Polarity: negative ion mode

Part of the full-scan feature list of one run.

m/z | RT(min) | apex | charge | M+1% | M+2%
172.833 | 6.79 | 2.1e1 | - | - | -
197.809 | 6.79 | 1.3e1 | - | - | -
145.936 | 6.80 | 1.2e1 | - | - | -
162.985 | 6.80 | 8.8e0 | - | - | -
157.868 | 6.80 | 6.1e0 | - | - | -
127.870 | 6.81 | 1.3e1 | - | - | -
561.318 | 6.81 | 8.6e0 | - | - | -
183.008 | 6.82 | 1.0e1 | - | - | -
172.832 | 6.85 | 3.1e1 | - | - | -
479.254 | 6.85 | 2.1e1 | - | - | -
125.874 | 6.86 | 3.2e1 | - | - | -
195.812 | 6.86 | 1.7e1 | - | - | -
103.916 | 6.86 | 1.1e1 | - | - | -
137.009 | 6.87 | 3.9e1 | - | - | -
218.872 | 6.87 | 8.1e0 | - | - | -
444.130 | 6.87 | 3.5e1 | - | - | -
162.835 | 6.87 | 1.2e1 | - | - | -
136.868 | 6.87 | 1.0e1 | - | - | -
545.327 | 6.87 | 7.1e0 | - | - | -
100.929 | 6.88 | 1.2e1 | - | - | -
492.105 | 6.88 | 1.1e1 | - | - | -
134.989 | 6.88 | 8.1e0 | - | - | -
183.014 | 6.89 | 1.7e1 | - | - | -
190.929 | 6.89 | 8.4e0 | - | - | -
138.872 | 6.89 | 8.1e0 | - | - | -
178.978 | 6.92 | 9.1e0 | - | - | -
118.993 | 6.94 | 7.1e0 | - | - | -
127.869 | 6.95 | 1.8e1 | - | - | -
114.938 | 6.95 | 9.4e0 | - | - | -
563.327 | 6.95 | 7.1e0 | - | - | -
129.871 | 6.97 | 7.1e0 | - | - | -
160.839 | 6.98 | 2.3e1 | - | - | -
102.950 | 6.98 | 2.2e1 | - | - | -
117.928 | 6.98 | 1.2e1 | - | - | -
122.900 | 6.98 | 7.7e0 | - | - | -
197.802 | 6.98 | 1.0e1 | - | - | -
173.869 | 6.98 | 1.0e1 | - | - | -
199.799 | 6.99 | 8.6e0 | - | - | -
145.929 | 7.00 | 1.0e1 | - | - | -
189.862 | 7.02 | 6.1e0 | - | - | -
